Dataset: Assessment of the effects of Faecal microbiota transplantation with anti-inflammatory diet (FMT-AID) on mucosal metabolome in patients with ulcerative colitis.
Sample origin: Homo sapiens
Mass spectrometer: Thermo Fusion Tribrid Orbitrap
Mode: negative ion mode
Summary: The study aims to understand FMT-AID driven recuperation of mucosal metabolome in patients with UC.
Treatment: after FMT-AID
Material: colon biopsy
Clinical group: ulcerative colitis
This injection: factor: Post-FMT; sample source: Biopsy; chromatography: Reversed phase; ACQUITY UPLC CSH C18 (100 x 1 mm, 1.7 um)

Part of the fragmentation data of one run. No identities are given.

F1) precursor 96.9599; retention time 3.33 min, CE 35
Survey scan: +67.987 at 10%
**+++ (over 33%)** 78.9588 79.9571 96.9598

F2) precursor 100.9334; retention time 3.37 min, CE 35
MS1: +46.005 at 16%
**+++ (over 33%)** 59.9294 83.8953 100.9334

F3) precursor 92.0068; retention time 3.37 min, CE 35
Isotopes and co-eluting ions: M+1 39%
**+++ (over 33%)** 54.5813 59.0037 59.0762 59.3261 83.6259

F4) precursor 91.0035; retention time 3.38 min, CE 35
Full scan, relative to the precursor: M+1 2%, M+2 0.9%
**+++ (over 33%)** 60.0822 61.3630 70.1135 71.7215 83.4979

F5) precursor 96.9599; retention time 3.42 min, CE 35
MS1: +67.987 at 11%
**+++ (over 33%)** 78.9588 79.9571 96.9598

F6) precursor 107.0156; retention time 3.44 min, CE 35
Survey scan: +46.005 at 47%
**+++ (over 33%)** 56.8426 58.6337 66.3279 79.5356 81.3191 89.1243 104.5986

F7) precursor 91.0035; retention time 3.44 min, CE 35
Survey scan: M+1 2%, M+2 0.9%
**+++ (over 33%)** 54.1519 67.2169 71.6723 72.9929 76.2154 79.7003 84.0985

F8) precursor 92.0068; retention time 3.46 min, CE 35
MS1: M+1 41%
**+++ (over 33%)** 50.3261 52.1169 54.9007 56.8660 61.9006 69.8719

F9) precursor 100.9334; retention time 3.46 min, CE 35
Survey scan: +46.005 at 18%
**+++ (over 33%)** 52.9077 57.0343 60.0439 63.9292 67.0932 72.9729

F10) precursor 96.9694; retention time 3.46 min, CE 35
**+++ (over 33%)** 78.9588 79.9571

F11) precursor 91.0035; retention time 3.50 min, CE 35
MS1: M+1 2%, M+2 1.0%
**+++ (over 33%)** 54.1518 54.8420 59.6034 69.4376 69.5733 69.6651 70.1013 71.8040 85.1809

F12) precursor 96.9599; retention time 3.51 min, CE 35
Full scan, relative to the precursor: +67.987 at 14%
**+++ (over 33%)** 78.9588 79.9571 96.9598

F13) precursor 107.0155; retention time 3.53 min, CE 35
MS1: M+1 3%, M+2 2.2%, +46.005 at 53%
**+++ (over 33%)** 53.4915 54.5122 65.8650 90.9202 95.7695

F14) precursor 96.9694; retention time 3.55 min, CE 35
**+++ (over 33%)** 78.9588 79.9571

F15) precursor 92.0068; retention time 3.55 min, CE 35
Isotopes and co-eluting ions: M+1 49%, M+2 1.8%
**+++ (over 33%)** 51.2552 53.1892 54.3941 74.3182 85.8123

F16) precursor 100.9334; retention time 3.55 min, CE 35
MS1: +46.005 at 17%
**+++ (over 33%)** 52.4934 61.9633 63.1901 68.5405 71.7460 100.9334

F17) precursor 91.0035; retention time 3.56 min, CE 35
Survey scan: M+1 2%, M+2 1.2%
**+++ (over 33%)** 54.0058 64.0602 74.9229 78.0406

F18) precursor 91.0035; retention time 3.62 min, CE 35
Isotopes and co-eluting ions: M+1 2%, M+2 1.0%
**+++ (over 33%)** 51.8412 56.2512 57.6423 65.4009 66.9396 68.7359 74.7091 77.9926 87.4798 88.7053

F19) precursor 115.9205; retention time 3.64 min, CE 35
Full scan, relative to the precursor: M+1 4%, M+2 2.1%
**+++ (over 33%)** 99.9255 115.9204
**++ (8 to 33%)** 63.9770 66.0596 72.0454 81.8992 97.9310

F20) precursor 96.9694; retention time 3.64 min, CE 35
**+++ (over 33%)** 78.9588 79.9571

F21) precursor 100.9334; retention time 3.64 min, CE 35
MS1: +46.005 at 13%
**+++ (over 33%)** 54.7092 55.3944 82.0678 95.8967 100.9332

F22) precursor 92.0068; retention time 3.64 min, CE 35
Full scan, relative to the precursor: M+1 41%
**+++ (over 33%)** 51.3021 51.6406 52.3378 57.0045 60.0613 65.7691 75.5368 80.4924 82.1461 83.1962

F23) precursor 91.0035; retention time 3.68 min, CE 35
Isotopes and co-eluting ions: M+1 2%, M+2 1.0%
**+++ (over 33%)** 51.8255 53.7329 54.1554 54.2940 56.0508 57.9169 59.5452 66.7805 69.3746 70.7657

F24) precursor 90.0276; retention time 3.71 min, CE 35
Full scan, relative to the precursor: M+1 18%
**+++ (over 33%)** 71.0135 90.0276
**++ (8 to 33%)** 74.0260 83.9806

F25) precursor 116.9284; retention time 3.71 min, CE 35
**+++ (over 33%)** 99.9255 116.9282
**+ (up to 8%)** 73.0292

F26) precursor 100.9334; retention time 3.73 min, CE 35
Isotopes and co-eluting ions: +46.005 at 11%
**+++ (over 33%)** 57.0343 66.9972 67.9517 100.9335

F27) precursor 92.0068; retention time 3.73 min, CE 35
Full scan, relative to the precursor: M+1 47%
**+++ (over 33%)** 51.9928 67.6823 76.0421 85.2140 89.1257

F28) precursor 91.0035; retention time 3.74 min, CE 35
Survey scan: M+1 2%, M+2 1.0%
**+++ (over 33%)** 54.0113 56.8242 59.7936

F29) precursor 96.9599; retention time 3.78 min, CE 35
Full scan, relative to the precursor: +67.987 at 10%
**+++ (over 33%)** 78.9588 79.9571 96.9598

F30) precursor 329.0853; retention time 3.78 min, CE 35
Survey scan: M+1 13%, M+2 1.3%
**+++ (over 33%)** 61.9881

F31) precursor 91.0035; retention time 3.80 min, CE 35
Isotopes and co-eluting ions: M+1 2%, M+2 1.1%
**+++ (over 33%)** 58.8498 59.2421 64.0011 73.0715 73.4010 78.9382

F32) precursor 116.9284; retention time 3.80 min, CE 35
**+++ (over 33%)** 99.9255 116.9282
**++ (8 to 33%)** 73.0292

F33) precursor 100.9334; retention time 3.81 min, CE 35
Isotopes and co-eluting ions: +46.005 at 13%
**+++ (over 33%)** 56.8648 57.0342 60.6488 63.2064 64.7620 65.6376 76.7401 77.9407 96.2811 96.6938

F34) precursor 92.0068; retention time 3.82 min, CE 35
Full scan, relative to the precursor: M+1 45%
**+++ (over 33%)** 56.3335 60.4962 62.3110 63.4799 76.1571 76.2883 86.7992

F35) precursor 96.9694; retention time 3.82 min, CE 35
**+++ (over 33%)** 78.9587 79.9570

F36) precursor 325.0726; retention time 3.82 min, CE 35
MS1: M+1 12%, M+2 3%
**+++ (over 33%)** 57.9754
**+ (up to 8%)** 173.5412

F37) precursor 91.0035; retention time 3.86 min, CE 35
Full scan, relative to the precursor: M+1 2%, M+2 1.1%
**+++ (over 33%)** 52.1843 53.9617 54.0273 57.2131 66.9567 82.2608

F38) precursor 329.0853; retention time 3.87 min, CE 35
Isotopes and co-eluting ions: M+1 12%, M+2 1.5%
**+++ (over 33%)** 61.9881

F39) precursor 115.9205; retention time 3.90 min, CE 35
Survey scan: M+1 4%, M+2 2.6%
**+++ (over 33%)** 99.9256 115.9204
**++ (8 to 33%)** 68.4843 69.4896 71.4417 85.9434 87.5483 107.5093

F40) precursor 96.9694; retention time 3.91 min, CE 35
**+++ (over 33%)** 78.9587 79.9571
**+ (up to 8%)** 71.6627

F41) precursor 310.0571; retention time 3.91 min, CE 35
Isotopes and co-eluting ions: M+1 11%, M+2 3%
**+++ (over 33%)** 59.0136 122.0244 146.0246 148.0398 149.9734 149.9822 149.9903 149.9988 176.0352 310.0561

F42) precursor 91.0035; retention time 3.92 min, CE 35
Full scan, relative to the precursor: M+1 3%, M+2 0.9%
**+++ (over 33%)** 53.1630 53.9670 61.4613 62.5940 71.3001 72.2287 73.5431 75.8578 85.2494 86.4553

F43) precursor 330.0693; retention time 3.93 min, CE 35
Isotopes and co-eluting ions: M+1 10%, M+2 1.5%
**+++ (over 33%)** 61.9881

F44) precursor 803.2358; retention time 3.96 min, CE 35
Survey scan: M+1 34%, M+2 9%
**+++ (over 33%)** 135.0309 267.0734

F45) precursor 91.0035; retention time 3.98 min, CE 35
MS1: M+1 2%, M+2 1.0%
**+++ (over 33%)** 51.8872 53.0887 63.2564 63.6818

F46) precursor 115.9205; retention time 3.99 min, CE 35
**+++ (over 33%)** 99.9254 115.9204
**++ (8 to 33%)** 57.3383 62.2006 72.0452 77.8272 80.5342 107.5093 112.6796

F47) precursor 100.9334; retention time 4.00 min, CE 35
**+++ (over 33%)** 57.0345 64.0302 73.2062 100.9335

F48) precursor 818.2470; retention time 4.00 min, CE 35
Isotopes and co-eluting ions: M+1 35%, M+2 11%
**+++ (over 33%)** 135.0309 267.0733 282.0840
**++ (8 to 33%)** 150.0419
**+ (up to 8%)** 83.8749 195.2423 372.7185 396.7112 482.1318 592.1683

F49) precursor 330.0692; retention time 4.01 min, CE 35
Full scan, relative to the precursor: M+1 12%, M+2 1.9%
**+++ (over 33%)** 61.9881
**+ (up to 8%)** 150.0420

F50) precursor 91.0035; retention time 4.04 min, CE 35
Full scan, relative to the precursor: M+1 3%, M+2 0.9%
**+++ (over 33%)** 64.2780 66.8398 67.2856 70.4437 71.5026

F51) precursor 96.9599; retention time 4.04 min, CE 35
**+++ (over 33%)** 79.9571 96.9598
**++ (8 to 33%)** 78.9588

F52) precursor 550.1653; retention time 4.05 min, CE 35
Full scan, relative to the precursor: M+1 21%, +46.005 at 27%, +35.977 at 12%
**+++ (over 33%)** 135.0308 150.0418 267.0734 282.0842
**+ (up to 8%)** 132.1277 133.0155 199.8448 250.2327 377.0770 516.1463

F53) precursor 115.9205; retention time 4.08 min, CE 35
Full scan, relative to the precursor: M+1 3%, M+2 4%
**+++ (over 33%)** 99.9255 115.9203
**++ (8 to 33%)** 74.0245 97.9311

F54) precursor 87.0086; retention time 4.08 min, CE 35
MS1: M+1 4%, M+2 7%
**+++ (over 33%)** 87.0085
**++ (8 to 33%)** 77.1554

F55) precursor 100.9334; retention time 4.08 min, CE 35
**+++ (over 33%)** 65.9422 72.9562 100.9335

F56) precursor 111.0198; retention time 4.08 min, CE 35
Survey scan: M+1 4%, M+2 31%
**+++ (over 33%)** 111.0196
**++ (8 to 33%)** 71.9413 83.9534 99.8669

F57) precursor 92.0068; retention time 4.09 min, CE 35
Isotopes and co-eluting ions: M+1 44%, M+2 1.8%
**+++ (over 33%)** 57.3552 73.5945 79.4058

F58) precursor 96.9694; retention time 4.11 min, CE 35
**+++ (over 33%)** 78.9588 79.9571

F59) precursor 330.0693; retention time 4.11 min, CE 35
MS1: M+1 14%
**+++ (over 33%)** 61.9881
**++ (8 to 33%)** 55.9338 160.0657 177.8671

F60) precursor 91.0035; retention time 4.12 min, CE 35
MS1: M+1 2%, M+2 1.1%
**+++ (over 33%)** 54.8708 59.2156 59.4905 63.9568 66.9127 78.4843

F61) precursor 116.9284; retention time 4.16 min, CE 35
**+++ (over 33%)** 99.9255 116.9282
**+ (up to 8%)** 73.0292

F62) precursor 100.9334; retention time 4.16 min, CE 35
**+++ (over 33%)** 54.0842 55.8903 78.1024 100.9334

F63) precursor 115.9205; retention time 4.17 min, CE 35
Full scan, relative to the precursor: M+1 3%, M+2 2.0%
**+++ (over 33%)** 99.9255 115.9203
**++ (8 to 33%)** 76.0748 98.0244 105.8732

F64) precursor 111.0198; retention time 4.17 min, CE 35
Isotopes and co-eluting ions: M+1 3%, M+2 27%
**+++ (over 33%)** 111.0198
**++ (8 to 33%)** 52.3819 59.1423 65.6752 66.2474 69.6715 88.4609 98.0548

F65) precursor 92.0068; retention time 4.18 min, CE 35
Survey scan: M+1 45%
**+++ (over 33%)** 52.3792 52.8705 56.1061 64.7669 76.2882

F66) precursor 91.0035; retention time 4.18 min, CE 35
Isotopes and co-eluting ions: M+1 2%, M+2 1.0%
**+++ (over 33%)** 51.8416 53.1829 56.3560 67.0906 72.6465 79.0980

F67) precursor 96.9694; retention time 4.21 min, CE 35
**+++ (over 33%)** 78.9588 79.9571

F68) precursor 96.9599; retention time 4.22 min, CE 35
**+++ (over 33%)** 79.9571 96.9598
**++ (8 to 33%)** 78.9587

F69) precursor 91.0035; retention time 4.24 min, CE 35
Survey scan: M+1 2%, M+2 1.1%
**+++ (over 33%)** 52.9137 75.0832 81.0864 83.9006

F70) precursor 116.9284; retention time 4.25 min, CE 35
**+++ (over 33%)** 99.9255 116.9282
**++ (8 to 33%)** 73.0292
**+ (up to 8%)** 59.0136

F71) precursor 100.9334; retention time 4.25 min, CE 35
**+++ (over 33%)** 57.0343 68.5073 76.6473 78.7237 80.3356

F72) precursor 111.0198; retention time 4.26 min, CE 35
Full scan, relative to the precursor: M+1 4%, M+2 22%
**+++ (over 33%)** 78.9588 111.0197
**++ (8 to 33%)** 65.0594 76.9469

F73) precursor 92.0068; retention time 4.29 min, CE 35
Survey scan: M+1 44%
**+++ (over 33%)** 52.0893 52.4660 53.7127 55.2131 58.9529 59.2896 64.7235 75.1302 81.0596 83.2821

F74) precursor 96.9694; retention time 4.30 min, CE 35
**+++ (over 33%)** 78.9587 79.9571

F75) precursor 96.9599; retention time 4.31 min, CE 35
**+++ (over 33%)** 78.9588 79.9571 96.9598

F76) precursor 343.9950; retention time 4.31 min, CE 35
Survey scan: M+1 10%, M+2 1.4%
**+++ (over 33%)** 133.0152 150.0417
**++ (8 to 33%)** 156.9829 200.9726 212.0248 245.9940 256.0148 300.0051 343.9946
**+ (up to 8%)** 184.9417

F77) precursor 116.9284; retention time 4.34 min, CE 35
**+++ (over 33%)** 99.9255 116.9282
**++ (8 to 33%)** 59.0135 73.0292

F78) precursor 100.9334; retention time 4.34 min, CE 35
**+++ (over 33%)** 57.0292 71.9844 81.0816

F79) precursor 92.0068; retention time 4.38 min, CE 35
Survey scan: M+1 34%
**+++ (over 33%)** 53.8927 56.4683 64.0240 67.3868 70.1933 71.3896

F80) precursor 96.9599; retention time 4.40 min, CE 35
**+++ (over 33%)** 79.9570 96.9598
**++ (8 to 33%)** 78.9587

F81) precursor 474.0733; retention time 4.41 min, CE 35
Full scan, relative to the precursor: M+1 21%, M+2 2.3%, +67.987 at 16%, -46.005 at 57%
**+++ (over 33%)** 218.9986 265.0041
**++ (8 to 33%)** 82.9461 101.9406 126.9359 145.9307 221.0144 237.0089
**+ (up to 8%)** 127.9436 175.0088

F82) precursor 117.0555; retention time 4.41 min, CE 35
**+++ (over 33%)** 99.9255
**+ (up to 8%)** 59.0136 71.0499 73.0292 100.9257

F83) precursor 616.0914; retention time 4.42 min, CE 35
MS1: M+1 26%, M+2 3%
**+++ (over 33%)** 111.0197
**++ (8 to 33%)** 78.9588 149.9622 149.9697 149.9781 149.9863 149.9947 345.0102 436.0754 548.1040

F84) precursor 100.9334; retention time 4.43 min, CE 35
**+++ (over 33%)** 50.1792 51.3186 52.9474 54.1133 65.7888 81.1388 100.9333

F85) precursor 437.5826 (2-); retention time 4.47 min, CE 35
**+++ (over 33%)** 134.0469
**++ (8 to 33%)** 78.9587 96.9693 110.0356 173.5401 211.0013
**+ (up to 8%)** 135.0502 322.0443

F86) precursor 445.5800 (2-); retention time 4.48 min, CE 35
**+++ (over 33%)** 78.9588 110.0356 150.0418
**++ (8 to 33%)** 96.9694 133.0152 173.5357 211.0012 322.0439
**+ (up to 8%)** 67.0299 192.9905

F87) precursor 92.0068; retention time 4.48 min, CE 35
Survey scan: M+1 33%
**+++ (over 33%)** 52.4580 61.1906 62.8166

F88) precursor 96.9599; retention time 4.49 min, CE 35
**+++ (over 33%)** 79.9571 96.9598
**++ (8 to 33%)** 78.9587

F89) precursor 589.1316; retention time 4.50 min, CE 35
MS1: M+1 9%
**+++ (over 33%)** 150.0418
**++ (8 to 33%)** 78.9588 96.9693 133.0152 151.0388 151.0453
**+ (up to 8%)** 211.0005 212.0047 505.7917 589.1304

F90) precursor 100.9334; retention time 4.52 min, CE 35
**+++ (over 33%)** 57.0344 67.4096 67.6008 68.4427 72.6116 77.1531 87.3849 100.9334

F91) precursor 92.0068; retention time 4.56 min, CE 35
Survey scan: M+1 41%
**+++ (over 33%)** 52.1645 56.8186 88.9123

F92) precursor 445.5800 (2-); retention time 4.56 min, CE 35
**+++ (over 33%)** 78.9588 110.0357 150.0418 173.5360
**++ (8 to 33%)** 75.6098 96.9694 128.0349 133.0155 173.5450 211.0011

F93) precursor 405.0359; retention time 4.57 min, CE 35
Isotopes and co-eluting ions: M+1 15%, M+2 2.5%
**+++ (over 33%)** 56.9021 56.9269 63.0352 78.9587 82.0086 85.9657 289.2848 329.0197 359.0289

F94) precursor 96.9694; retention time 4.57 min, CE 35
**+++ (over 33%)** 78.9588 79.9571

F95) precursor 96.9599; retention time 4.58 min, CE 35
**+++ (over 33%)** 79.9571 96.9598
**++ (8 to 33%)** 78.9587

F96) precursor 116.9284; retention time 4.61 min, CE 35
**+++ (over 33%)** 99.9255 116.9282
**+ (up to 8%)** 73.0292

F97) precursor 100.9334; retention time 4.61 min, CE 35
**+++ (over 33%)** 57.0344 64.9298 95.0580 100.9335

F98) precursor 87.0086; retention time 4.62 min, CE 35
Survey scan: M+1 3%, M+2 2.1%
**+++ (over 33%)** 87.0084
**++ (8 to 33%)** 68.1753

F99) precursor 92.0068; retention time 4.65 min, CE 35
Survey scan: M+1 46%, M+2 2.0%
**+++ (over 33%)** 56.2889 57.2690 57.8286 59.6416 59.7699 64.4364 68.9173 78.1316 84.0290

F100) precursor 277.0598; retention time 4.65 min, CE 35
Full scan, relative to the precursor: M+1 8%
**+++ (over 33%)** 173.5361
**++ (8 to 33%)** 62.7464 63.9470 70.8693 92.2130 103.5032 111.0049 175.5175 200.5382 204.8398
